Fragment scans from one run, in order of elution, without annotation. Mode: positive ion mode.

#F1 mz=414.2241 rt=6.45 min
136.0703: 21% | 157.1250: 20% | 217.0548: 19% | 262.9088: 26% | 265.0667: 20% | 265.1638: 20% | 295.1939: 18% | 299.3038: 20% | 301.1422: 100% | 302.1426: 39% | 343.2116: 22% | 371.1440: 18% | 372.1597: 21% | 412.2520: 21%

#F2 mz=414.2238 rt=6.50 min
229.0440: 21% | 261.8914: 19% | 300.1749: 17% | 301.1410: 100% | 301.1850: 23% | 302.1726: 23% | 302.2383: 17% | 303.1446: 16% | 309.2396: 19% | 309.8973: 19% | 358.0816: 26% | 391.1635: 20% | 392.1747: 21% | 412.0956: 17%

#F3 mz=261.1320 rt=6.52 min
82.0220: 27% | 143.9917: 33% | 150.1226: 19% | 173.0904: 22% | 187.0655: 29% | 204.0310: 27% | 220.1039: 20% | 231.9182: 9% | 242.0267: 19% | 259.2189: 5% | 261.1295: 100%

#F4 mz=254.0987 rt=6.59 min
86.8776: 26% | 97.9920: 29% | 164.9610: 20% | 172.0964: 50% | 207.1099: 15% | 212.1387: 25% | 215.1960: 34% | 220.1443: 31% | 223.0922: 23% | 226.0777: 19% | 231.9415: 23% | 237.2247: 26% | 239.1472: 23% | 254.1012: 100%

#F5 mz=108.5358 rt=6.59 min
88.7051: 7% | 95.5104: 53% | 98.5104: 100%

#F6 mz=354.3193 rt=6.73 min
127.0934: 55% | 153.0947: 42% | 172.1019: 63% | 206.1821: 60% | 281.2563: 52% | 286.2228: 46% | 310.2908: 52% | 310.3162: 58% | 312.8878: 59% | 331.3054: 100% | 332.3074: 57% | 337.1969: 50% | 350.3229: 53% | 354.3208: 66%

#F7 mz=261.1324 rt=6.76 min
125.0351: 31% | 135.0062: 28% | 155.1432: 44% | 170.9809: 24% | 183.0869: 31% | 203.0480: 39% | 222.0225: 29% | 237.0604: 44% | 246.2080: 24% | 259.1326: 31% | 261.1316: 100%

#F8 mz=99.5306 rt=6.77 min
79.0158: 62% | 88.0211: 100% | 89.0897: 32% | 97.0107: 66% | 97.0303: 100%

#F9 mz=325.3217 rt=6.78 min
125.0527: 33% | 193.0154: 39% | 256.9700: 32% | 268.8649: 42% | 284.2913: 44% | 285.2727: 35% | 291.1947: 30% | 293.1284: 39% | 294.1607: 50% | 294.7372: 35% | 306.2408: 33% | 306.2721: 31% | 323.1760: 28% | 325.3209: 100%

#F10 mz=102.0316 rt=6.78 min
79.0193: 9% | 79.8913: 29% | 80.0140: 39% | 88.0232: 100% | 91.0255: 43% | 91.9612: 36% | 97.0286: 63% | 99.8928: 14% | 100.0320: 50%

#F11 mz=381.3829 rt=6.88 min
95.0858: 77% | 116.0863: 94% | 159.1410: 77% | 187.0468: 100% | 197.1563: 84% | 255.2399: 86% | 267.2023: 81% | 268.1164: 75% | 304.3034: 75% | 321.9843: 77% | 338.3298: 91% | 343.2148: 97% | 346.3083: 77% | 364.3446: 100%

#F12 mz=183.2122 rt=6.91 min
79.0604: 74% | 85.1010: 100% | 109.0960: 53% | 117.9815: 44% | 122.0984: 51% | 125.0312: 47% | 125.9890: 44% | 127.1521: 63% | 156.1471: 64% | 158.0273: 85% | 158.9734: 67% | 159.9928: 44% | 161.9705: 55% | 172.9604: 47%

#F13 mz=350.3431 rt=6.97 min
80.9489: 22% | 97.1011: 30% | 124.0325: 27% | 141.0678: 27% | 193.9009: 21% | 200.0648: 22% | 255.9329: 25% | 264.8742: 28% | 276.0362: 28% | 304.2607: 22% | 321.3212: 22% | 333.2737: 31% | 335.1304: 22% | 350.3444: 100%

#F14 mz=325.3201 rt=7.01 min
92.9245: 73% | 95.0873: 86% | 136.0728: 64% | 177.1151: 92% | 219.2222: 87% | 241.2287: 92% | 243.0850: 86% | 258.8278: 78% | 286.1375: 87% | 287.1777: 77% | 289.2061: 78% | 308.2407: 77% | 310.2965: 100% | 323.3000: 92%

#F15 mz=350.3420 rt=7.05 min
134.0888: 13% | 151.0968: 14% | 189.0320: 20% | 231.8768: 19% | 257.2455: 13% | 261.8997: 14% | 280.8938: 15% | 292.0757: 13% | 309.2874: 18% | 318.2393: 13% | 330.6728: 19% | 331.2009: 13% | 334.0872: 13% | 350.3448: 100%

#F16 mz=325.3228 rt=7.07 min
125.0334: 24% | 138.1387: 47% | 153.1690: 29% | 213.0158: 23% | 232.0494: 24% | 234.0708: 31% | 252.0835: 24% | 267.1901: 31% | 268.1203: 25% | 284.3029: 27% | 287.1224: 29% | 323.1741: 27% | 323.3080: 28% | 325.3254: 100%

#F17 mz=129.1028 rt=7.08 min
97.8376: 3% | 115.9968: 29% | 129.1044: 100%

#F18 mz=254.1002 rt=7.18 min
87.0428: 24% | 123.1147: 24% | 167.9212: 29% | 172.0956: 100% | 173.0957: 36% | 174.0959: 29% | 194.0752: 35% | 194.1243: 54% | 195.0756: 33% | 195.1173: 38% | 214.9746: 41% | 221.0985: 45% | 239.1489: 35% | 254.0972: 44%

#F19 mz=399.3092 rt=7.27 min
154.0559: 28% | 252.9363: 27% | 253.2811: 26% | 269.0487: 27% | 284.2610: 31% | 286.1796: 24% | 311.2833: 28% | 312.2206: 35% | 339.1096: 29% | 357.9184: 27% | 369.3564: 32% | 372.9261: 22% | 397.3282: 35% | 399.3075: 100%

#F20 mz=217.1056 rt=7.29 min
135.9321: 23% | 169.9092: 2% | 173.1092: 18% | 174.9688: 18% | 193.9813: 25% | 198.9584: 11% | 199.1098: 22% | 215.1302: 16% | 217.1047: 100%

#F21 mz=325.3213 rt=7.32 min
111.1130: 16% | 113.1340: 20% | 154.1617: 22% | 163.1462: 16% | 209.1992: 24% | 213.0790: 17% | 219.1259: 17% | 226.2014: 20% | 239.0821: 17% | 265.2558: 18% | 267.9990: 18% | 281.2996: 17% | 283.2637: 20% | 325.3226: 100%

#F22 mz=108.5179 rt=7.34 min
80.0498: 100% | 93.1090: 28% | 98.0104: 34%

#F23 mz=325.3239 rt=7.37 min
125.1356: 27% | 182.1579: 23% | 210.2190: 26% | 238.1614: 19% | 239.1689: 23% | 247.2393: 18% | 252.1844: 21% | 265.2566: 26% | 268.1105: 31% | 280.3121: 27% | 281.2537: 25% | 282.2849: 29% | 323.3073: 28% | 325.3253: 100%

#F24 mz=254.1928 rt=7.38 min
77.0039: 10% | 120.0748: 9% | 125.0335: 9% | 139.0775: 10% | 163.1545: 9% | 170.0945: 9% | 172.0984: 42% | 173.1010: 9% | 190.0011: 9% | 195.1021: 9% | 196.1131: 10% | 230.1546: 9% | 245.1527: 10% | 254.1942: 100%

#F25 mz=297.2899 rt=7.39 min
112.0501: 48% | 125.0958: 45% | 149.1263: 53% | 157.1215: 48% | 161.1292: 53% | 193.9458: 73% | 195.1244: 56% | 231.0482: 57% | 239.0985: 100% | 251.0558: 52% | 272.8389: 47% | 274.9711: 68% | 278.0988: 52% | 297.2898: 61%

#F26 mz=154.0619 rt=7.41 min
120.0596: 100% | 125.1425: 100%

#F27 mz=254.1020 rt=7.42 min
85.1048: 73% | 107.0910: 68% | 128.0146: 32% | 171.0805: 50% | 172.1024: 87% | 194.9884: 43% | 203.1396: 45% | 212.1465: 38% | 213.1903: 35% | 213.2193: 59% | 216.9984: 39% | 222.1421: 44% | 231.1481: 46% | 254.1043: 100%

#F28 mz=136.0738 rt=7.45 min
91.0544: 12% | 117.9621: 19% | 119.0594: 26% | 125.0623: 17% | 133.9714: 17% | 136.0740: 100%

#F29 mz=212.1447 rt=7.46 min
113.9373: 41% | 125.9822: 37% | 130.0901: 53% | 144.0042: 72% | 152.1152: 73% | 152.9304: 14% | 157.1562: 5% | 162.9943: 74% | 170.1065: 62% | 170.9477: 52% | 175.8433: 5% | 195.0950: 43% | 212.1473: 100%

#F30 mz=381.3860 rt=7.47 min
111.1132: 15% | 169.0293: 24% | 177.1295: 15% | 186.1183: 16% | 219.1706: 20% | 268.1266: 18% | 275.1354: 16% | 321.9669: 16% | 337.3217: 21% | 338.3394: 15% | 339.1866: 17% | 353.1748: 18% | 362.3495: 17% | 381.3837: 100%

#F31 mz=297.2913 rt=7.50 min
128.1065: 21% | 150.0183: 23% | 157.1285: 48% | 206.9825: 29% | 214.1196: 41% | 238.9595: 4% | 239.0794: 32% | 239.2431: 43% | 254.2849: 42% | 257.2419: 33% | 266.1604: 44% | 275.2704: 31% | 291.3587: 4% | 297.2953: 100%

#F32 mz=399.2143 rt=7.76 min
137.0847: 14% | 144.9844: 17% | 153.0610: 16% | 162.9058: 11% | 206.1060: 11% | 220.1819: 12% | 255.0821: 14% | 290.9559: 16% | 293.1849: 13% | 351.3635: 15% | 353.1359: 15% | 353.3564: 14% | 397.3026: 11% | 399.2137: 100%

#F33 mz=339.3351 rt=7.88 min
111.1202: 27% | 123.1161: 25% | 124.0885: 28% | 149.1289: 36% | 154.1304: 28% | 156.8575: 24% | 163.1444: 63% | 197.1735: 29% | 257.2610: 33% | 277.2927: 26% | 294.3108: 25% | 337.1128: 26% | 337.1931: 25% | 339.3365: 100%

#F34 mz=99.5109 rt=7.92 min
88.0039: 85% | 97.0080: 100% | 97.0923: 28%

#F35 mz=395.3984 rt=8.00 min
90.0640: 61% | 174.1084: 75% | 174.9910: 45% | 213.0601: 45% | 319.2159: 66% | 329.2394: 60% | 350.3409: 77% | 372.2205: 57% | 374.2062: 47% | 376.3399: 61% | 378.3637: 46% | 379.3173: 56% | 393.3767: 64% | 395.3972: 100%

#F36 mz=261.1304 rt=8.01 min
97.1024: 54% | 103.0124: 35% | 109.0991: 49% | 131.0021: 48% | 135.0447: 63% | 164.0378: 81% | 177.8829: 60% | 200.0943: 38% | 208.1382: 52% | 215.9314: 32% | 218.1633: 51% | 218.8922: 65% | 261.1317: 100%

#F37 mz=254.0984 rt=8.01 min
87.0426: 43% | 95.0852: 24% | 138.9073: 40% | 163.1579: 52% | 172.0963: 100% | 183.1370: 34% | 183.1693: 34% | 183.9559: 23% | 194.0730: 41% | 212.9530: 37% | 214.1180: 27% | 238.1379: 19%

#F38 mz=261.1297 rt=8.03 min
80.9465: 13% | 101.0603: 21% | 113.0551: 16% | 158.9619: 18% | 184.0961: 12% | 188.0787: 16% | 198.1193: 21% | 203.1403: 12% | 203.1800: 12% | 205.0974: 18% | 205.8327: 7% | 215.9810: 13% | 220.8615: 14% | 261.1318: 100%

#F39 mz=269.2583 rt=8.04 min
95.0852: 49% | 113.0742: 54% | 129.9823: 100% | 164.9226: 67% | 178.1296: 79% | 186.1156: 71% | 189.9977: 62% | 197.1717: 78% | 212.0883: 52% | 226.1462: 60% | 229.1308: 60% | 239.1575: 53% | 267.2493: 57% | 269.2581: 84%

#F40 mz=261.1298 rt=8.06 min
122.0686: 8% | 138.9774: 16% | 143.0809: 9% | 184.8871: 14% | 187.1486: 10% | 209.8999: 1% | 215.9515: 3% | 217.1510: 6% | 233.8981: 10% | 238.8898: 6% | 242.8796: 11% | 261.1296: 100%

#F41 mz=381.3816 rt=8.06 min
121.1018: 11% | 123.1120: 13% | 128.1059: 13% | 151.0806: 11% | 156.9477: 14% | 170.1540: 13% | 197.2245: 14% | 245.1125: 14% | 296.2771: 16% | 335.2950: 14% | 338.3400: 100% | 339.3847: 13% | 359.1988: 13% | 381.3813: 57%

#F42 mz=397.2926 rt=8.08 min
109.0975: 24% | 173.0825: 24% | 197.0888: 30% | 253.0523: 22% | 254.0970: 32% | 258.9883: 20% | 267.8716: 21% | 319.2636: 28% | 349.1919: 23% | 350.3452: 39% | 357.9358: 25% | 395.3647: 21% | 395.4044: 28% | 397.2907: 100%

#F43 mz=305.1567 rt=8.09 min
162.8971: 41% | 191.1472: 49% | 196.8684: 32% | 202.8777: 46% | 207.8724: 44% | 216.8916: 36% | 247.1413: 49% | 277.0305: 61% | 283.9094: 60% | 285.7482: 59% | 287.1412: 47% | 290.1204: 21% | 300.9167: 61% | 305.1551: 100%

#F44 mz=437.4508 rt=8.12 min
80.9472: 23% | 174.1364: 27% | 184.8917: 21% | 238.1308: 28% | 266.2841: 32% | 278.2509: 23% | 308.8120: 20% | 328.2152: 37% | 371.1547: 27% | 381.3278: 25% | 394.4171: 34% | 419.3590: 33% | 420.3979: 25% | 437.4507: 100%

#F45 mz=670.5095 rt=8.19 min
177.1153: 46% | 211.2482: 71% | 255.2739: 56% | 273.0176: 46% | 278.1598: 47% | 346.7956: 62% | 387.7819: 59% | 420.3629: 56% | 462.2720: 50% | 474.8902: 47% | 544.1320: 53% | 559.2947: 46% | 636.4075: 53% | 670.5031: 100%

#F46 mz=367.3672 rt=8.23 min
85.1006: 29% | 107.0822: 20% | 138.0236: 22% | 142.9700: 27% | 155.1134: 26% | 232.9852: 26% | 256.2473: 27% | 284.2782: 21% | 301.1859: 31% | 349.9615: 21% | 351.3279: 24% | 365.2666: 24% | 365.3559: 46% | 367.3698: 100%

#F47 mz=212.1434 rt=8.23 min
93.0551: 38% | 119.0632: 33% | 128.8272: 4% | 130.0850: 28% | 143.0532: 18% | 150.0714: 26% | 153.0601: 45% | 169.0959: 40% | 170.1006: 40% | 212.1413: 100%

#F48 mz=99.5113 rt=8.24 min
78.9983: 94% | 88.9998: 56% | 97.0054: 100% | 98.0082: 78%

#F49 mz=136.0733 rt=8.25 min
93.9569: 25% | 109.0769: 23% | 136.0733: 100%

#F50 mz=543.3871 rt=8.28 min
149.0213: 16% | 177.1317: 14% | 183.8977: 14% | 202.1030: 18% | 219.1672: 15% | 253.0971: 18% | 275.0920: 19% | 301.2071: 15% | 353.3062: 15% | 427.1128: 19% | 473.1039: 16% | 511.3172: 20% | 541.4332: 15% | 543.3887: 100%

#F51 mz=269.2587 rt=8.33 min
97.1031: 37% | 112.0751: 34% | 132.9881: 33% | 135.0042: 42% | 138.0311: 34% | 172.0984: 35% | 184.1030: 44% | 211.0902: 42% | 212.1633: 34% | 217.1647: 29% | 226.1390: 37% | 226.2526: 37% | 228.0925: 39% | 269.2584: 100%

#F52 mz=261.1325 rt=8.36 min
100.8695: 8% | 114.0307: 2% | 123.1067: 2% | 129.0694: 2% | 172.1012: 19% | 174.1391: 5% | 175.1138: 13% | 221.1325: 18% | 232.1554: 17% | 254.9072: 11% | 261.1307: 100%

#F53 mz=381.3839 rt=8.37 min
97.1033: 81% | 239.2059: 72% | 240.0954: 65% | 248.0060: 86% | 252.1625: 77% | 264.2344: 71% | 275.2248: 71% | 323.1492: 68% | 336.1983: 74% | 338.3404: 100% | 379.2846: 94% | 379.3145: 74% | 379.3691: 95% | 381.3869: 100%

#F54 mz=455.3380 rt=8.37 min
99.0566: 18% | 210.0635: 20% | 247.1145: 20% | 315.1965: 20% | 329.2427: 25% | 338.3380: 19% | 350.3426: 21% | 396.1526: 21% | 413.2688: 19% | 414.2611: 25% | 415.3706: 23% | 452.4699: 20% | 453.3246: 19% | 455.3374: 100%

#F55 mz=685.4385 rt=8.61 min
129.1034: 20% | 144.0760: 19% | 161.0182: 19% | 234.9358: 21% | 288.1546: 19% | 294.1285: 18% | 297.2907: 25% | 346.7944: 17% | 469.3899: 22% | 516.6788: 18% | 565.2437: 23% | 625.2780: 22% | 683.6570: 20% | 685.4390: 100%

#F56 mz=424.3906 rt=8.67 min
137.1357: 72% | 140.8273: 92% | 157.1039: 81% | 184.8945: 81% | 206.8942: 80% | 293.1640: 89% | 308.8400: 73% | 320.3280: 81% | 350.3465: 76% | 376.2473: 65% | 379.3698: 66% | 381.3046: 65% | 390.2155: 100% | 395.2287: 93%

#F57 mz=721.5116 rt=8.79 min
202.0989: 44% | 226.9543: 48% | 283.2513: 60% | 293.1041: 48% | 322.1578: 58% | 381.3724: 52% | 388.3226: 82% | 388.7929: 45% | 516.3416: 54% | 607.3901: 58% | 633.9440: 45% | 655.0768: 42% | 719.5204: 48% | 721.5034: 100%

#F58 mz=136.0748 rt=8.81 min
79.9972: 3% | 93.9579: 18% | 109.0739: 27% | 136.0781: 100%

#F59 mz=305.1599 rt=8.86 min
107.9721: 21% | 134.0599: 21% | 161.0243: 8% | 162.9017: 17% | 173.0690: 22% | 184.8959: 11% | 185.2205: 9% | 186.9671: 14% | 236.9346: 17% | 263.1614: 16% | 267.2864: 13% | 298.9132: 9% | 303.1423: 14% | 305.1640: 100%

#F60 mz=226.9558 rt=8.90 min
90.9776: 61% | 91.1215: 22% | 101.9735: 25% | 108.0733: 26% | 127.9794: 22% | 149.0933: 29% | 158.9666: 100% | 161.9717: 33% | 167.0462: 16% | 184.2152: 22% | 186.9807: 31% | 187.0622: 19% | 225.1763: 31% | 226.9520: 24%

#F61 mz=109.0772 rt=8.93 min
109.0754: 100%

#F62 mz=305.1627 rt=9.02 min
90.9735: 13% | 113.0612: 14% | 114.9825: 20% | 138.9118: 18% | 184.8876: 14% | 187.0594: 14% | 191.1220: 13% | 200.1790: 13% | 201.8817: 13% | 244.8958: 15% | 245.0794: 17% | 263.8905: 15% | 303.1429: 17% | 305.1616: 100%

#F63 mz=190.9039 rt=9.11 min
90.9772: 65% | 119.0558: 100% | 164.1065: 84% | 173.0948: 74% | 173.1131: 91% | 175.1254: 98%

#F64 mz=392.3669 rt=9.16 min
107.9718: 47% | 137.1342: 49% | 224.0863: 74% | 240.1214: 44% | 305.3021: 45% | 314.2107: 47% | 322.2509: 50% | 324.1561: 48% | 325.0301: 49% | 329.3059: 59% | 332.2928: 42% | 349.3688: 76% | 390.2648: 43% | 392.3710: 100%

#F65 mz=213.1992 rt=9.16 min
111.0364: 32% | 112.0738: 41% | 127.1259: 47% | 154.1261: 38% | 169.0899: 41% | 170.0997: 38% | 172.1048: 5% | 195.1308: 53% | 197.1046: 41% | 213.1983: 100%

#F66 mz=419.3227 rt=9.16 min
80.9477: 47% | 82.9419: 63% | 85.0997: 48% | 135.0051: 51% | 149.0262: 100% | 174.9885: 63% | 182.1617: 63% | 183.1532: 71% | 216.9223: 75% | 219.1867: 76% | 226.9582: 76% | 269.2560: 52% | 376.3227: 70% | 417.2958: 74%

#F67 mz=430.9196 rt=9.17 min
90.9770: 46% | 154.0619: 55% | 158.9693: 63% | 162.0499: 47% | 226.9556: 100% | 227.0804: 46% | 227.9590: 54% | 293.1044: 53% | 362.9220: 53% | 365.1031: 52% | 365.2551: 55% | 365.8861: 54% | 372.3299: 57% | 429.3123: 74%

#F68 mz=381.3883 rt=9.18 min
115.0868: 28% | 146.9402: 31% | 206.9068: 34% | 226.2542: 35% | 250.8585: 27% | 260.0447: 36% | 267.0778: 37% | 271.1449: 29% | 277.2899: 30% | 320.2631: 36% | 338.3466: 50% | 343.0149: 30% | 379.3671: 57% | 381.3903: 100%

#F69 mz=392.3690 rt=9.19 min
80.9495: 25% | 90.9772: 22% | 111.1161: 19% | 120.9858: 21% | 124.0910: 23% | 142.0600: 28% | 168.0419: 20% | 323.3189: 24% | 329.3527: 21% | 352.3419: 23% | 365.2436: 19% | 375.3375: 37% | 390.3372: 28% | 392.3656: 100%

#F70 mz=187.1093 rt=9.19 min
93.9134: 17% | 104.0071: 35% | 118.9733: 24% | 121.9717: 31% | 128.9662: 35% | 131.1247: 23% | 141.1023: 100% | 146.9619: 6% | 153.1280: 33% | 158.1006: 22% | 163.9675: 35% | 181.9792: 34% | 182.7793: 19% | 187.1121: 62%

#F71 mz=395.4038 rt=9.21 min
90.9810: 46% | 179.1792: 54% | 193.1335: 43% | 237.1850: 48% | 269.2657: 39% | 279.0922: 41% | 283.2527: 77% | 323.2617: 43% | 348.2895: 46% | 349.3664: 39% | 377.3582: 46% | 393.2146: 64% | 393.3876: 71% | 395.4053: 100%

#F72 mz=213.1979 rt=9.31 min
98.0996: 6% | 155.0702: 29% | 163.0713: 3% | 169.0846: 36% | 170.0914: 24% | 183.0831: 52% | 185.0468: 23% | 191.9856: 28% | 196.9373: 29% | 213.1961: 100%

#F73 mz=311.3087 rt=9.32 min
95.0846: 28% | 97.0645: 36% | 108.9677: 30% | 156.1391: 27% | 177.8801: 35% | 195.1611: 30% | 197.0684: 29% | 213.1213: 27% | 246.8843: 30% | 252.8808: 29% | 294.2761: 27% | 294.3034: 44% | 309.2844: 28% | 311.3075: 100%

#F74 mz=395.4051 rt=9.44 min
133.0828: 46% | 158.9640: 79% | 161.0208: 47% | 199.2316: 44% | 226.9539: 100% | 308.3347: 45% | 331.3034: 49% | 334.1902: 47% | 351.3400: 47% | 354.3931: 45% | 365.3646: 58% | 375.9980: 47% | 379.3194: 66% | 395.4027: 83%

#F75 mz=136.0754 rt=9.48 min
103.1429: 9% | 120.0686: 10% | 136.0739: 100%

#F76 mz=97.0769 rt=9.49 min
82.9508: 28% | 97.0765: 100%

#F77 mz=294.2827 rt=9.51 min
90.9769: 36% | 97.1016: 20% | 137.1362: 19% | 153.0637: 18% | 158.9656: 88% | 162.0647: 18% | 167.0404: 18% | 178.1690: 20% | 226.9529: 100% | 226.9839: 22% | 243.1278: 19% | 248.1696: 19% | 254.1403: 33% | 294.2839: 92%

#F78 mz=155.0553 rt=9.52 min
110.9252: 7% | 121.9253: 7% | 136.1067: 22% | 137.0710: 100% | 138.0574: 78% | 155.0551: 61%

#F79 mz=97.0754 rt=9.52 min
97.0770: 100%

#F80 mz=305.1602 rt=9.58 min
107.9653: 9% | 163.1065: 12% | 219.1743: 7% | 232.0470: 10% | 237.1446: 8% | 244.1766: 9% | 246.1284: 10% | 257.0167: 8% | 261.1352: 9% | 263.1794: 9% | 280.9046: 3% | 303.1684: 2% | 303.2792: 14% | 305.1611: 100%

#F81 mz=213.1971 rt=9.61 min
82.9471: 51% | 111.1199: 65% | 123.0894: 57% | 130.9672: 67% | 142.1354: 68% | 169.0919: 68% | 170.1925: 19% | 194.1095: 55% | 195.1080: 71% | 197.0903: 47% | 199.1247: 100%

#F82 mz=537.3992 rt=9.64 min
132.9874: 4% | 175.0168: 4% | 200.9581: 4% | 216.9271: 4% | 241.1105: 5% | 264.1639: 5% | 366.1359: 4% | 377.3210: 4% | 389.0664: 4% | 402.8772: 4% | 408.7808: 5% | 489.8272: 4% | 535.4290: 6% | 537.3965: 100%

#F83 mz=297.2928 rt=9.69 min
131.0309: 10% | 152.0419: 15% | 184.9002: 15% | 185.1680: 12% | 195.1217: 11% | 227.9552: 19% | 252.8845: 24% | 254.2930: 18% | 255.2791: 15% | 263.1534: 21% | 282.1052: 11% | 295.2823: 19% | 295.3199: 18% | 297.2923: 100%

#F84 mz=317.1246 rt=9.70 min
80.9474: 22% | 90.9787: 20% | 117.0786: 25% | 132.9863: 18% | 145.0682: 21% | 158.9712: 16% | 190.9067: 19% | 202.8678: 23% | 217.0805: 18% | 226.1248: 17% | 236.1076: 21% | 271.1832: 18% | 275.2054: 20% | 317.1230: 100%

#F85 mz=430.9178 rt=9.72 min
83.0068: 48% | 90.9743: 59% | 158.9643: 47% | 176.0731: 23% | 182.8942: 24% | 199.1638: 28% | 226.9559: 100% | 234.8993: 30% | 242.0962: 30% | 311.2806: 26% | 338.3312: 25% | 362.9299: 34% | 372.1679: 31% | 429.2706: 30%

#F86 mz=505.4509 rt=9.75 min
89.0592: 79% | 90.9760: 85% | 96.9213: 68% | 107.9631: 66% | 133.9670: 68% | 183.2143: 97% | 184.2195: 77% | 197.2297: 66% | 360.3457: 71% | 439.1511: 79% | 441.2994: 69% | 483.2794: 67% | 502.2606: 67% | 505.4526: 100%

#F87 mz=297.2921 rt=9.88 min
90.9729: 12% | 115.0564: 13% | 132.9952: 15% | 181.0488: 15% | 184.8955: 15% | 199.1720: 13% | 238.1831: 16% | 250.1901: 12% | 253.2245: 13% | 254.2664: 15% | 261.9707: 12% | 266.1415: 12% | 295.2941: 14% | 297.2932: 100%

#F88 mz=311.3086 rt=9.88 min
90.9766: 27% | 99.9888: 26% | 106.9490: 24% | 177.0292: 24% | 184.8864: 24% | 189.1234: 27% | 197.0648: 20% | 209.0648: 25% | 242.8513: 22% | 245.9845: 20% | 254.1365: 20% | 268.2963: 22% | 294.2540: 27% | 311.3116: 100%

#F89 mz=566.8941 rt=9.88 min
123.0869: 21% | 124.0850: 20% | 158.9647: 36% | 226.9534: 93% | 282.2785: 17% | 294.9427: 19% | 307.0782: 17% | 310.3199: 17% | 362.9273: 100% | 390.8757: 17% | 410.3171: 17% | 430.9208: 35% | 497.1314: 19% | 564.6431: 20%

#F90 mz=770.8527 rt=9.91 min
158.9673: 38% | 224.0805: 21% | 226.9548: 100% | 232.8994: 28% | 325.3232: 35% | 326.3314: 22% | 362.9252: 33% | 364.8771: 19% | 430.9149: 55% | 438.9007: 19% | 498.9040: 39% | 566.8893: 26% | 636.8931: 19% | 698.8598: 23%

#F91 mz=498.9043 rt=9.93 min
124.0837: 8% | 151.0846: 7% | 156.1310: 9% | 158.9651: 37% | 182.9047: 8% | 193.0247: 7% | 226.9536: 100% | 227.9540: 13% | 294.9385: 10% | 362.9324: 20% | 367.6584: 10% | 388.3052: 7% | 418.1590: 7% | 430.9083: 10%

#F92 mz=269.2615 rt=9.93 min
97.0994: 17% | 125.1290: 19% | 133.9784: 17% | 168.0796: 14% | 180.1830: 17% | 184.0951: 19% | 195.1214: 20% | 209.1711: 15% | 214.1229: 21% | 220.0311: 16% | 226.1516: 15% | 227.2619: 16% | 230.1061: 20% | 269.2588: 100%

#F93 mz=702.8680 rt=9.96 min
115.0756: 75% | 200.9605: 68% | 226.9551: 100% | 240.9310: 61% | 254.8754: 49% | 280.8938: 83% | 348.1949: 53% | 380.1253: 47% | 404.3422: 58% | 412.3613: 52% | 431.1833: 47% | 498.8437: 61% | 543.0598: 47% | 634.1913: 55%

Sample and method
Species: Pan troglodytes
Mass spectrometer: maXis
Preparation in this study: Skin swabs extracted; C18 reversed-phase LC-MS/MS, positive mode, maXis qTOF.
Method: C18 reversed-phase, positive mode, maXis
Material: skin swab
Data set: Skin of the Hadza - C18-LC-MS/MS Positive Polarity
